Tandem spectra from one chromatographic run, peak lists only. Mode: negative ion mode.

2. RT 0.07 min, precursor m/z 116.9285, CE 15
99.9249 | 100% / 116.9251 | 79% / 116.9310 | 29%

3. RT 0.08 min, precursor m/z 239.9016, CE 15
86.9770 | 31% / 130.9667 | 100% / 131.8976 | 40% / 132.9272 | 21% / 147.8928 | 38%
148.8992 | 40% / 151.8898 | 20% / 161.8875 | 20% / 162.8986 | 16% / 176.9158 | 43%
180.9130 | 52% / 207.8555 | 34% / 222.8548 | 30% / 224.8627 | 34%

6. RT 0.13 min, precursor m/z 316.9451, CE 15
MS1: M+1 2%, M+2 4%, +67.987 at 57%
116.9279 | 59% / 136.9247 | 36% / 154.9483 | 32% / 178.8752 | 30% / 180.9130 | 86%
208.8653 | 52% / 209.8652 | 32% / 210.8818 | 53% / 226.8762 | 100% / 227.8854 | 38%
228.8907 | 57% / 233.1554 | 47% / 274.8216 | 33% / 298.8037 | 50%

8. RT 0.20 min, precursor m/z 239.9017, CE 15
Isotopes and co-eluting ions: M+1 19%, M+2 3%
86.9755 | 22% / 132.9042 | 89% / 142.8885 | 22% / 146.9591 | 22% / 149.9082 | 100%
150.8951 | 82% / 152.8936 | 26% / 160.0430 | 53% / 160.8904 | 41% / 162.8959 | 49%
164.8959 | 62% / 172.9947 | 41% / 221.8610 | 48% / 222.8710 | 53%

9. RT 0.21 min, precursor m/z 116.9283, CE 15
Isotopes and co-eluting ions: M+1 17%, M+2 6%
100.3878 | 48% / 116.9270 | 100%

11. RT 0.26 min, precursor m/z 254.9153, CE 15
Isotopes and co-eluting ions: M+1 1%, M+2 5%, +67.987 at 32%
102.9469 | 12% / 118.9405 | 11% / 131.8995 | 11% / 132.1299 | 17% / 135.0448 | 40%
147.9090 | 18% / 148.8982 | 34% / 148.9527 | 25% / 149.9072 | 100% / 156.8974 | 14%
167.9133 | 11% / 186.9253 | 31% / 218.8858 | 12% / 220.8799 | 31%

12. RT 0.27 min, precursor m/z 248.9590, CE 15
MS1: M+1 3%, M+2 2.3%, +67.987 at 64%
77.0389 | 100% / 136.9103 | 50% / 136.9231 | 50% / 138.9163 | 42% / 147.0211 | 95%
152.9155 | 37% / 162.8875 | 60% / 180.9119 | 39% / 187.8860 | 76%

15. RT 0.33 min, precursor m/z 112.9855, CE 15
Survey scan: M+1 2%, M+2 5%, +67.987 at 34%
63.1921 | 28% / 81.1658 | 28% / 99.9262 | 100% / 100.0784 | 20%

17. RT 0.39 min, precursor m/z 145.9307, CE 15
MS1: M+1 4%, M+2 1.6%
65.7193 | 100%

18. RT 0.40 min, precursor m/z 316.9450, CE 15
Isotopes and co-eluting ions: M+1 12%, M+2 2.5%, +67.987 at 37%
99.9258 | 28% / 112.9863 | 58% / 136.9168 | 25% / 136.9246 | 26% / 136.9343 | 30%
180.9130 | 51% / 192.8780 | 20% / 205.0054 | 50% / 208.8662 | 38% / 226.8771 | 23%
227.8857 | 100% / 228.8895 | 90% / 255.8208 | 31% / 272.8795 | 66%

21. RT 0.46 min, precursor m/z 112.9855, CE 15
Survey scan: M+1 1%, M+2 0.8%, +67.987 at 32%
99.9258 | 100%

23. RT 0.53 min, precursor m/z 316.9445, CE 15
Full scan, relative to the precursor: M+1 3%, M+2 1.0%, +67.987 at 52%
112.9844 | 26% / 113.9876 | 24% / 136.9219 | 75% / 180.9127 | 80% / 193.8689 | 31%
220.1119 | 43% / 225.8899 | 26% / 226.8999 | 24% / 228.8919 | 100% / 229.8799 | 40%
249.8331 | 28% / 258.8438 | 60% / 270.9069 | 43% / 272.8817 | 41%

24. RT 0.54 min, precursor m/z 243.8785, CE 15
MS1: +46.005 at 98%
86.9752 | 21% / 89.0273 | 38% / 94.9797 | 31% / 99.9108 | 34% / 102.9712 | 56%
111.9818 | 20% / 130.9673 | 36% / 136.9221 | 27% / 166.8627 | 43% / 207.8557 | 20%
207.8619 | 40% / 208.8560 | 19% / 208.8631 | 100% / 227.8519 | 25%

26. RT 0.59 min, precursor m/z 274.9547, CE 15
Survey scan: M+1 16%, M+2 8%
70.9988 | 39% / 71.9996 | 14% / 72.9961 | 27% / 87.9951 | 5% / 114.9885 | 100%
115.9890 | 58% / 116.9858 | 70% / 120.9448 | 4% / 132.9784 | 5% / 158.9783 | 35%
159.9774 | 11% / 160.9752 | 54% / 199.9581 | 5% / 234.9267 | 6%

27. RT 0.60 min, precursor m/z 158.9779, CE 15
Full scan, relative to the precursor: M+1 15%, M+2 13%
70.9991 | 100% / 71.9989 | 30% / 98.9794 | 45% / 102.9885 | 31% / 114.9864 | 30%
115.9874 | 19%

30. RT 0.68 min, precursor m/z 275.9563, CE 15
78.9590 | 10% / 95.0005 | 8% / 95.9498 | 8% / 118.9415 | 100% / 120.9369 | 10%
134.9152 | 5% / 136.9403 | 7% / 145.0969 | 7% / 146.9000 | 11% / 156.9029 | 9%
167.9965 | 5% / 194.8686 | 10% / 202.9063 | 5% / 239.8703 | 7%

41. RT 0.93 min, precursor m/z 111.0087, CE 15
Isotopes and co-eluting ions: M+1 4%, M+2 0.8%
54.8771 | 47% / 74.2433 | 47% / 74.4627 | 100% / 111.0082 | 91%

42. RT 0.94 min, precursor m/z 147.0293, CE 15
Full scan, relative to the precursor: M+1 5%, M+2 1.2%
103.0387 | 81% / 147.0299 | 100%

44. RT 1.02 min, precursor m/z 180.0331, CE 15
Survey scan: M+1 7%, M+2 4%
72.0435 | 14% / 79.9562 | 11% / 79.9592 | 21% / 93.9713 | 9% / 95.9316 | 9%
99.0063 | 11% / 116.0476 | 27% / 124.0103 | 16% / 140.9964 | 38% / 162.1018 | 13%
180.0335 | 100%

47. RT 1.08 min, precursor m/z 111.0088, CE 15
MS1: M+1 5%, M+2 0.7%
53.2773 | 93% / 73.8379 | 100% / 78.7252 | 72%

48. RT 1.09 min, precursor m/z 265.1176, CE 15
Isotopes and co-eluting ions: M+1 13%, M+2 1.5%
93.0344 | 20% / 94.0293 | 36% / 95.0317 | 14% / 112.0512 | 12% / 121.0287 | 100%
122.0332 | 51% / 123.0392 | 17% / 124.0063 | 16% / 135.0310 | 18% / 150.0320 | 76%
150.0380 | 11% / 151.0355 | 58% / 152.0047 | 11% / 152.0341 | 14%

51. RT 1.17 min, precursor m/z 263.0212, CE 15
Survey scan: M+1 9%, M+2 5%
81.9542 | 10% / 93.0342 | 11% / 94.0308 | 35% / 121.0295 | 79% / 126.0032 | 9%
135.0312 | 14% / 135.0449 | 32% / 136.0486 | 9% / 150.0320 | 100% / 155.1962 | 11%
165.0540 | 21% / 181.0110 | 9% / 235.0324 | 9% / 263.0224 | 16%

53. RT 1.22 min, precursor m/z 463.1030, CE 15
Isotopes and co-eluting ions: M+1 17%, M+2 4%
95.0130 | 5% / 113.0238 | 5% / 125.0242 | 100% / 126.0275 | 6% / 175.0260 | 4%
200.0027 | 9% / 287.0750 | 33% / 288.0801 | 6% / 301.0523 | 8% / 463.1027 | 93%

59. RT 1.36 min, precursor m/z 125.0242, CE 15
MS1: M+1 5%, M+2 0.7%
82.0157 | 70% / 96.0162 | 100% / 125.0238 | 32% / 125.0280 | 99%

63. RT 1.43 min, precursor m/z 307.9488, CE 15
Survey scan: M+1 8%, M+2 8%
99.0196 | 13% / 108.0438 | 28% / 134.0353 | 18% / 147.0453 | 26% / 149.0608 | 55%
150.0313 | 17% / 165.0549 | 100% / 183.0108 | 29% / 188.0005 | 93% / 189.0081 | 16%
215.0000 | 43% / 228.0320 | 20% / 229.0161 | 82% / 245.0097 | 99%

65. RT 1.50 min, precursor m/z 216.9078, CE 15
79.9567 | 5% / 93.0341 | 23% / 96.9597 | 48% / 121.0288 | 76% / 122.0321 | 11%
123.0093 | 6% / 139.0392 | 100% / 140.0432 | 8% / 141.0199 | 4%

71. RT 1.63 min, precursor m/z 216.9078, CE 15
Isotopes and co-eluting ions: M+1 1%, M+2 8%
96.9601 | 100% / 98.9554 | 7% / 121.0304 | 7% / 123.0091 | 10% / 124.0164 | 44%
139.0392 | 49% / 140.0435 | 8% / 174.0977 | 5%

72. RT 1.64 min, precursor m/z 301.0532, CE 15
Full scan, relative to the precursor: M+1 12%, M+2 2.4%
95.0142 | 21% / 97.0291 | 6% / 123.0083 | 100% / 124.0112 | 13% / 124.0157 | 14%
125.0237 | 58% / 126.0270 | 11% / 138.0292 | 13% / 162.0187 | 7% / 254.8522 | 6%

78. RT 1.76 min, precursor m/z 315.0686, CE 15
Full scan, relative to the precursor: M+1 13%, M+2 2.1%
71.0148 | 10% / 95.0136 | 15% / 96.9604 | 10% / 108.0214 | 99% / 109.0291 | 40%
113.0239 | 48% / 123.0085 | 70% / 141.0181 | 51% / 152.0114 | 100% / 153.0147 | 16%
153.0225 | 10% / 240.0332 | 13% / 259.1282 | 11% / 315.0698 | 44%

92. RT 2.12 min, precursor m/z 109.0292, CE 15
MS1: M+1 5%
91.0183 | 40% / 109.0272 | 100% / 109.0312 | 96%

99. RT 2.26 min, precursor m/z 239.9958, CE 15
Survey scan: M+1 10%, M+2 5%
119.0504 | 100% / 120.0546 | 7% / 121.0649 | 9% / 132.0461 | 15% / 133.0303 | 5%
160.0397 | 84% / 161.0246 | 15% / 161.0434 | 9% / 163.0397 | 100%

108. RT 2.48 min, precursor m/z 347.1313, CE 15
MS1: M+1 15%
79.9577 | 4% / 85.0294 | 5% / 99.0085 | 9% / 124.0065 | 8% / 141.0033 | 6%
157.0169 | 4% / 211.0401 | 7% / 213.0544 | 13% / 239.0311 | 14% / 241.0489 | 6%
257.1029 | 6% / 269.0438 | 100% / 270.0473 | 14% / 271.0514 | 7%

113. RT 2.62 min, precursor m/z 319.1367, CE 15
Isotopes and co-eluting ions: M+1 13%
123.0452 | 42% / 124.0079 | 64% / 127.0238 | 33% / 152.8979 | 31% / 168.8888 | 52%
202.1209 | 30% / 211.0707 | 35% / 213.0536 | 35% / 242.9622 | 30% / 250.1057 | 34%
252.0902 | 31% / 253.0566 | 30% / 274.1061 | 35% / 319.1352 | 100%

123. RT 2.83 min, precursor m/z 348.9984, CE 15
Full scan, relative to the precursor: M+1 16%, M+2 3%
133.0297 | 4% / 137.0242 | 23% / 151.0029 | 14% / 165.0199 | 9% / 213.0539 | 4%
225.0533 | 7% / 240.0421 | 5% / 241.0479 | 5% / 269.0429 | 100% / 270.0463 | 15%
271.0590 | 99% / 272.0629 | 13% / 273.0721 | 5%

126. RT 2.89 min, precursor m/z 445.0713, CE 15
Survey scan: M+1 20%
165.0188 | 11% / 181.0643 | 4% / 193.0838 | 6% / 239.0877 | 7% / 260.8723 | 5%
268.0317 | 6% / 269.0434 | 100% / 270.0470 | 21% / 271.0590 | 20% / 311.0536 | 4%

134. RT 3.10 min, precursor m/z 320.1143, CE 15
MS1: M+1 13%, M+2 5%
79.9568 | 17% / 123.0090 | 4% / 124.0073 | 80% / 125.0073 | 3% / 126.0030 | 6%
213.0908 | 4% / 226.0290 | 82% / 227.0320 | 8% / 228.0344 | 3% / 241.0530 | 10%
320.1148 | 100%

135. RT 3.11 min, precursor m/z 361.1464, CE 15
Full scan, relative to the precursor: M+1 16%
96.9602 | 4% / 184.0523 | 6% / 185.1168 | 6% / 196.0521 | 7% / 239.0333 | 5%
240.0406 | 30% / 241.0463 | 6% / 268.0353 | 100% / 269.0390 | 14% / 283.0586 | 62%
284.0635 | 10% / 361.1473 | 15%

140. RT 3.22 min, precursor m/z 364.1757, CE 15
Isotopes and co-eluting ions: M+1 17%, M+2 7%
151.0018 | 2% / 164.0110 | 5% / 240.0405 | 8% / 241.0475 | 3% / 268.0361 | 22%
269.0391 | 8% / 270.0521 | 7% / 283.0583 | 19% / 284.0617 | 5% / 285.0402 | 3%
285.0750 | 17% / 286.0789 | 4% / 287.0543 | 3% / 364.1757 | 100%

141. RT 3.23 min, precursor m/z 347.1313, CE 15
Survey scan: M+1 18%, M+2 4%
85.0290 | 5% / 99.0080 | 9% / 113.0261 | 9% / 124.0078 | 26% / 137.0240 | 6%
149.0246 | 17% / 151.0034 | 5% / 171.1004 | 21% / 178.0186 | 5% / 226.0583 | 5%
269.0428 | 83% / 270.0478 | 13% / 271.0593 | 100% / 332.1116 | 9%

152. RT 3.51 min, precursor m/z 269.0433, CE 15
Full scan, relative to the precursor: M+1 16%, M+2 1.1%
79.9564 | 6% / 133.0279 | 9% / 157.0315 | 7% / 172.0759 | 99% / 173.0791 | 21%
188.1073 | 32% / 189.1109 | 11% / 197.0567 | 9% / 206.8663 | 7% / 211.0341 | 6%
252.0318 | 25% / 253.0371 | 12% / 253.0440 | 9% / 269.0428 | 100%

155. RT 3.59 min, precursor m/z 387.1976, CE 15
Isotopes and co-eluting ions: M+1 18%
96.9605 | 13% / 98.9574 | 8% / 116.9288 | 8% / 124.0088 | 9% / 167.8803 | 25%
169.1242 | 11% / 172.0768 | 39% / 188.1073 | 22% / 247.8382 | 14% / 252.0321 | 26%
253.0398 | 18% / 268.0625 | 100% / 269.0647 | 15% / 387.1979 | 76%

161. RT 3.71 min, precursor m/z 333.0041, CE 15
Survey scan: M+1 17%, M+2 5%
109.0294 | 4% / 117.0338 | 6% / 119.0504 | 6% / 137.0242 | 100% / 253.0489 | 95%
254.0522 | 18% / 257.0806 | 43%

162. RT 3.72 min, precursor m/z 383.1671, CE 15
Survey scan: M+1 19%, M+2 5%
96.9601 | 9% / 113.0258 | 8% / 121.0291 | 7% / 137.0981 | 13% / 165.0187 | 9%
166.0258 | 20% / 198.8267 | 5% / 286.0457 | 13% / 288.0621 | 100% / 289.0632 | 9%
302.1476 | 7% / 303.0842 | 42% / 304.0861 | 7% / 383.1654 | 8%

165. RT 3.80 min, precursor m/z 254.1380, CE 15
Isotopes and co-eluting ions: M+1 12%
74.0237 | 61% / 118.9411 | 62% / 121.0668 | 32% / 137.0222 | 84% / 137.0266 | 100%
165.0558 | 66% / 172.0820 | 23% / 173.0789 | 65% / 174.1340 | 25% / 181.0638 | 25%
186.9277 | 23% / 196.0503 | 36% / 208.0520 | 55% / 242.0573 | 31%

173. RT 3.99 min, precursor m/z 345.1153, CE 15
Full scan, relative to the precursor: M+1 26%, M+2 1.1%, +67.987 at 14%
79.9565 | 4% / 85.0294 | 7% / 99.0088 | 9% / 111.0445 | 5% / 113.0233 | 7%
118.9413 | 4% / 124.0072 | 19% / 167.0504 | 5% / 169.0866 | 55% / 170.0897 | 5%
193.0390 | 6% / 195.0442 | 4% / 241.0475 | 4% / 269.0425 | 100%

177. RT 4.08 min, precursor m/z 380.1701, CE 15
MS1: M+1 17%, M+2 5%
79.9581 | 3% / 106.9796 | 2% / 118.9423 | 4% / 124.0069 | 8% / 125.0171 | 3%
171.1014 | 4% / 186.9272 | 3% / 208.0670 | 2% / 236.0575 | 2% / 256.0329 | 2%
260.8709 | 11% / 286.0470 | 2% / 301.0704 | 6% / 380.1703 | 100%

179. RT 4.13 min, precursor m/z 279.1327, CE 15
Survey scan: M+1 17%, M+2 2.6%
106.0277 | 17% / 108.0449 | 100% / 132.0219 | 10% / 136.9003 | 14% / 152.9184 | 50%
154.9130 | 9% / 210.0836 | 8% / 215.1276 | 11% / 232.8734 | 35% / 233.0147 | 11%
237.1218 | 88% / 237.1289 | 18% / 238.1262 | 14% / 253.0444 | 19%

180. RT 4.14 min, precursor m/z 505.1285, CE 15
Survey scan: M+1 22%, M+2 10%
124.0086 | 38% / 229.0488 | 19% / 253.0443 | 24% / 259.1149 | 18% / 260.8730 | 23%
262.8679 | 22% / 269.0608 | 17% / 277.8247 | 17% / 299.1456 | 21% / 328.1168 | 18%
328.1590 | 26% / 386.1872 | 45% / 458.0740 | 24% / 505.1285 | 100%

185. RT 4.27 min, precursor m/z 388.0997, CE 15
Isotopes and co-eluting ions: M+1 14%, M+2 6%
96.9598 | 100% / 98.9560 | 12% / 123.0076 | 10% / 124.0058 | 12% / 167.8753 | 8%
167.8796 | 26% / 196.0546 | 7% / 199.0751 | 9% / 247.8357 | 35% / 247.8423 | 14%
268.1562 | 14% / 321.0377 | 12% / 352.0740 | 10% / 388.1022 | 11%

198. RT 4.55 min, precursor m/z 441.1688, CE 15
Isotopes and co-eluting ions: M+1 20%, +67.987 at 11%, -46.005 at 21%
96.9603 | 6% / 119.0494 | 6% / 121.0293 | 20% / 135.0446 | 9% / 219.1357 | 5%
241.0848 | 28% / 269.0435 | 5% / 321.0414 | 100% / 322.0453 | 22%

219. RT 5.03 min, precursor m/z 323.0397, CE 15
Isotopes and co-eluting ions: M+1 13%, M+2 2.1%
91.0559 | 9% / 93.0350 | 9% / 119.0498 | 56% / 120.0531 | 28% / 121.0292 | 100%
122.0328 | 39% / 135.0447 | 26% / 136.0484 | 20% / 241.0856 | 23% / 242.0885 | 42%
243.0907 | 9% / 254.8552 | 8% / 281.1858 | 5% / 323.0367 | 44%

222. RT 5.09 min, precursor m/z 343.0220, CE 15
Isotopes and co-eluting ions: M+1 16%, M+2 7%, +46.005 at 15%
79.9583 | 6% / 96.9612 | 12% / 101.9393 | 7% / 121.0296 | 64% / 122.0337 | 11%
134.0364 | 10% / 189.0505 | 6% / 196.0823 | 6% / 205.0853 | 9% / 230.8591 | 7%
236.9808 | 6% / 263.0668 | 100% / 264.0679 | 18% / 343.0244 | 65%

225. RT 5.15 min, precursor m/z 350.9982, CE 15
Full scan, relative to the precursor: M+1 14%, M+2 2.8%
133.0291 | 5% / 137.0240 | 9% / 269.0432 | 61% / 270.0469 | 100% / 271.0497 | 30%
272.0525 | 4%

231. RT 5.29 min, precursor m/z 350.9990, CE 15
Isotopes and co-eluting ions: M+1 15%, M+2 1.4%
137.0239 | 11% / 199.0061 | 6% / 251.0706 | 7% / 269.0432 | 62% / 270.0470 | 100%
271.0494 | 21% / 271.0950 | 4% / 279.0634 | 5% / 295.0576 | 5% / 323.0541 | 11%

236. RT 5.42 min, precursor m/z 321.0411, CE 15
79.9566 | 6% / 93.0345 | 7% / 96.9598 | 100% / 98.9563 | 9% / 116.9289 | 10%
119.0495 | 58% / 120.0525 | 5% / 121.0295 | 95% / 135.0447 | 26% / 141.0968 | 6%
156.0234 | 5% / 239.0361 | 5% / 241.0865 | 58% / 321.0400 | 64%

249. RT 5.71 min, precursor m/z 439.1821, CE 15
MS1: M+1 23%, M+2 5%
96.9600 | 52% / 113.0236 | 39% / 121.0296 | 35% / 134.0389 | 100% / 135.0406 | 47%
135.0456 | 32% / 149.0611 | 48% / 189.1291 | 35% / 223.0966 | 30% / 235.1430 | 40%
274.0930 | 45% / 289.1175 | 31% / 358.0067 | 43% / 370.9852 | 48%

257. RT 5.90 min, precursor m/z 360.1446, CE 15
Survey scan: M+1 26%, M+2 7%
79.9573 | 3% / 80.9692 | 2% / 99.0275 | 1% / 124.0070 | 20% / 183.1016 | 2%
201.1520 | 2% / 245.8574 | 4% / 270.8654 | 2% / 283.0215 | 2% / 283.0556 | 1%
307.7834 | 1% / 342.3337 | 1% / 343.1447 | 1% / 360.1447 | 100%

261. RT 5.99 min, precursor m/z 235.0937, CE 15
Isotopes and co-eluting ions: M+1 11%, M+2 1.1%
58.9592 | 17% / 96.9585 | 100% / 143.9929 | 25% / 146.9372 | 20% / 148.8995 | 20%
163.8907 | 20% / 173.0573 | 14% / 180.0320 | 21% / 195.0423 | 17% / 208.0702 | 37%
211.0738 | 21% / 216.8589 | 31% / 219.8528 | 35% / 235.0936 | 18%

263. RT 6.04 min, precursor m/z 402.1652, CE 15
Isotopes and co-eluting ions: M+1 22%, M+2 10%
79.9576 | 6% / 124.0075 | 15% / 226.1427 | 5% / 300.0878 | 7% / 301.0848 | 6%
342.1342 | 98% / 343.1376 | 22% / 344.1308 | 8% / 359.1614 | 26% / 360.1672 | 4%
402.1656 | 100%

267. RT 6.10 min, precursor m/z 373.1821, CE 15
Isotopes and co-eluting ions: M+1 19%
67.0185 | 72% / 109.0317 | 51% / 124.0035 | 57% / 133.0658 | 85% / 148.0513 | 94%
153.1261 | 98% / 160.8934 | 60% / 171.1394 | 64% / 199.1754 | 51% / 214.1507 | 89%
273.1063 | 51% / 297.1131 | 60% / 355.1764 | 100% / 373.1822 | 65%

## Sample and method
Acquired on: Waters SYNAPT G2-S
